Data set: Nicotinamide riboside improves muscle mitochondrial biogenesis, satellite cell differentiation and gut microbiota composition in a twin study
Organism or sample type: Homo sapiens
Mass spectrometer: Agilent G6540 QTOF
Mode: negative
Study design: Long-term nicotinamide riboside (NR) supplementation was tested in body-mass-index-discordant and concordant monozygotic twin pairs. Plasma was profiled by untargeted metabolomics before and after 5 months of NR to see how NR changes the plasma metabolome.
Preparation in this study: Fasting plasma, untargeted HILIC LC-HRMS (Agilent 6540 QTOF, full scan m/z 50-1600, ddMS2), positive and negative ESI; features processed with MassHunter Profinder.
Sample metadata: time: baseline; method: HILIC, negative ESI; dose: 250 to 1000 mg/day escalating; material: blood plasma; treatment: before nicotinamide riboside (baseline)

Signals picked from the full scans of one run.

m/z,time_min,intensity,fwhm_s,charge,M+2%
396.992,0.17,1.4e3,12,-,-
218.988,0.21,1.4e3,7,-,-
520.993,0.21,1.4e3,10,-,-
354.993,0.21,1.3e3,10,-,-
432.992,0.23,1.6e3,13,-,-
422.998,0.25,1.5e3,17,-,-
394.988,0.26,1.4e3,12,-,-
322.996,0.29,1.3e3,6,-,-
390.996,0.31,1.7e3,12,-,-
605.003,0.31,1.5e3,18,-,-
344.985,0.36,1.5e3,19,-,-
1575.334,0.41,2.0e3,2,-,-
1021.218,0.42,1.0e5,3,1,6
1085.231,0.42,8.1e4,2,1,6
1149.244,0.42,6.8e4,2,1,7
1213.256,0.42,5.4e4,2,1,-
1277.269,0.42,4.4e4,2,1,9
1341.281,0.42,3.5e4,2,1,10
1405.294,0.42,2.9e4,2,1,10
1469.306,0.42,2.3e4,2,1,15
1533.318,0.42,1.8e4,2,1,-
1597.332,0.42,1.3e4,2,1,-
1191.257,0.42,6.2e3,2,-,-
985.233,0.42,6.1e3,2,-,-
1049.244,0.42,5.4e3,2,-,-
1255.269,0.42,4.2e3,2,-,-
1319.283,0.42,3.8e3,2,-,-
1211.238,0.42,3.1e3,2,-,-
1383.297,0.42,3.1e3,3,-,-
1447.305,0.42,2.5e3,3,-,-
1511.320,0.42,2.1e3,2,-,-
701.156,0.43,2.2e5,2,1,3
765.168,0.43,2.1e5,2,1,3
829.181,0.43,1.8e5,2,1,4
637.143,0.43,1.7e5,2,1,-
893.194,0.43,1.4e5,2,1,5
957.206,0.43,1.2e5,2,1,6
573.130,0.43,7.5e4,2,1,-
743.167,0.43,2.1e4,2,-,-
679.154,0.43,1.7e4,2,1,-
807.181,0.43,1.6e4,2,-,-
615.140,0.43,1.3e4,2,-,-
935.205,0.43,1.3e4,2,1,-
871.192,0.43,1.3e4,2,-,-
509.117,0.43,1.1e4,2,-,-
999.219,0.43,9.4e3,2,-,-
793.197,0.43,9.1e3,2,-,-
729.185,0.43,8.6e3,2,-,-
1063.230,0.43,7.9e3,2,-,-
665.173,0.43,7.2e3,2,-,-
827.165,0.43,7.2e3,2,-,-
763.152,0.43,7.1e3,2,-,-
857.209,0.43,6.9e3,2,-,-
891.178,0.43,6.6e3,2,-,-
1127.243,0.43,6.4e3,2,-,-
921.221,0.43,6.3e3,2,-,-
955.189,0.43,5.6e3,2,-,-
1019.202,0.43,5.4e3,2,-,-
699.140,0.43,5.2e3,2,-,-
1083.215,0.43,4.5e3,2,-,-
685.125,0.43,3.0e3,2,-,-
436.994,0.43,1.8e3,24,-,-
551.127,0.44,8.8e3,2,-,-
487.114,0.44,2.4e3,2,-,-
472.999,0.44,2.1e3,22,-,-
542.998,0.44,1.6e3,15,-,-
507.002,0.44,1.4e3,11,-,-
703.002,0.44,1.4e3,31,-,-
667.004,0.44,1.4e3,27,-,-
649.000,0.44,1.4e3,45,-,-
593.477,0.45,1.2e4,2,-,-
318.989,0.45,1.9e3,35,-,-
513.000,0.45,1.8e3,6,-,-
344.989,0.45,1.8e3,24,-,-
595.001,0.45,1.7e3,19,-,-
386.995,0.45,1.7e3,5,-,-
559.000,0.45,1.6e3,10,-,-
549.001,0.45,1.6e3,19,-,-
180.990,0.45,1.6e3,8,-,-
511.000,0.45,1.5e3,39,-,-
687.004,0.45,1.5e3,31,-,-
464.994,0.45,1.4e3,9,-,-
552.999,0.45,1.4e3,21,-,-
442.994,0.45,1.3e3,32,-,-
319.228,0.46,1.8e4,2,-,-
416.999,0.46,2.7e3,5,-,-
268.988,0.46,2.0e3,31,-,-
373.003,0.46,1.9e3,14,-,-
434.996,0.46,1.9e3,13,-,-
350.993,0.46,1.9e3,83,-,-
509.001,0.46,1.9e3,6,-,-
462.995,0.46,1.9e3,9,-,-
352.993,0.46,1.8e3,14,-,-
338.996,0.46,1.8e3,7,-,-
336.994,0.46,1.7e3,12,-,-
456.994,0.46,1.7e3,8,-,-
492.998,0.46,1.6e3,12,-,-
565.000,0.46,1.6e3,26,-,-
633.002,0.46,1.6e3,32,-,-
370.994,0.46,1.6e3,14,-,-
284.999,0.46,1.5e3,9,-,-
563.003,0.46,1.5e3,6,-,-
380.997,0.46,1.5e3,11,-,-
392.992,0.46,1.5e3,23,-,-
476.996,0.46,1.4e3,20,-,-
697.002,0.46,1.4e3,46,-,-
286.990,0.46,1.4e3,13,-,-
520.995,0.46,1.4e3,7,-,-
242.991,0.46,1.3e3,7,-,-
682.998,0.46,1.3e3,15,-,-
308.998,0.47,3.2e3,6,-,-
391.000,0.47,2.7e3,10,-,-
408.993,0.47,2.5e3,29,-,-
226.995,0.47,2.2e3,8,-,-
259.001,0.47,2.1e3,11,-,-
334.996,0.47,2.1e3,8,-,-
440.998,0.47,2.0e3,30,-,-
466.997,0.47,2.0e3,9,-,-
448.999,0.47,2.0e3,14,-,-
400.997,0.47,2.0e3,18,-,-
468.994,0.47,2.0e3,13,-,-
519.000,0.47,1.9e3,12,-,-
606.996,0.47,1.8e3,6,-,-
432.999,0.47,1.8e3,19,-,-
399.001,0.47,1.8e3,6,-,-
203.002,0.47,1.8e3,4,-,-
598.999,0.47,1.8e3,31,-,-
596.997,0.47,1.8e3,15,-,-
394.992,0.47,1.7e3,18,-,-
366.996,0.47,1.7e3,11,-,-
605.001,0.47,1.7e3,33,-,-
280.990,0.47,1.7e3,5,-,-
613.004,0.47,1.7e3,11,-,-
262.994,0.47,1.6e3,16,-,-
546.999,0.47,1.6e3,50,-,-
584.998,0.47,1.6e3,30,-,-
474.999,0.47,1.6e3,15,-,-
396.996,0.47,1.6e3,18,-,-
402.995,0.47,1.5e3,45,-,-
312.993,0.47,1.5e3,12,-,-
502.999,0.47,1.5e3,24,-,-
526.998,0.47,1.5e3,17,-,-
342.990,0.47,1.5e3,4,-,-
461.000,0.47,1.5e3,31,-,-
576.998,0.47,1.5e3,15,-,-
627.001,0.47,1.5e3,13,-,-
332.998,0.47,1.4e3,31,-,-
524.996,0.47,1.4e3,17,-,-
487.004,0.47,1.4e3,9,-,-
404.997,0.47,1.4e3,53,-,-
591.000,0.47,1.4e3,15,-,-
320.995,0.47,1.4e3,4,-,-
695.005,0.47,1.4e3,34,-,-
614.999,0.47,1.4e3,44,-,-
250.993,0.47,1.4e3,12,-,-
789.006,0.47,1.4e3,10,-,-
362.994,0.47,1.4e3,10,-,-
570.995,0.47,1.4e3,5,-,-
747.002,0.47,1.4e3,18,-,-
623.001,0.47,1.3e3,15,-,-
677.001,0.47,1.3e3,27,-,-
643.001,0.47,1.3e3,24,-,-
731.011,0.47,1.3e3,7,-,-
717.005,0.47,1.3e3,26,-,-
293.176,0.48,4.2e3,4,-,-
359.223,0.48,3.5e3,4,-,-
384.996,0.48,2.3e3,7,-,-
368.992,0.48,2.1e3,13,-,-
499.001,0.48,2.0e3,12,-,-
500.999,0.48,2.0e3,10,-,-
374.989,0.48,1.9e3,8,-,-
382.997,0.48,1.8e3,17,-,-
274.993,0.48,1.8e3,8,-,-
411.192,0.48,1.7e3,2,-,-
438.996,0.48,1.7e3,13,-,-
402.999,0.48,1.6e3,14,-,-
582.999,0.48,1.6e3,10,-,-
611.001,0.48,1.6e3,17,-,-
354.991,0.48,1.6e3,11,-,-
593.000,0.48,1.5e3,24,-,-
587.001,0.48,1.5e3,17,-,-
424.995,0.48,1.5e3,10,-,-
452.999,0.48,1.5e3,24,-,-
412.996,0.48,1.5e3,31,-,-
426.992,0.48,1.5e3,17,-,-
651.002,0.48,1.4e3,11,-,-
568.999,0.48,1.4e3,31,-,-
629.003,0.48,1.4e3,32,-,-
380.990,0.48,1.4e3,6,-,-
577.006,0.48,1.3e3,7,-,-
673.000,0.48,1.3e3,52,-,-
574.998,0.48,1.3e3,20,-,-
727.004,0.48,1.3e3,45,-,-
601.001,0.48,1.3e3,35,-,-
647.004,0.48,1.3e3,5,-,-
465.304,0.49,6.8e3,2,-,-
333.208,0.49,4.1e3,4,1,-
351.218,0.49,2.8e3,5,-,-
421.224,0.49,2.3e3,2,-,-
452.995,0.49,2.0e3,10,-,-
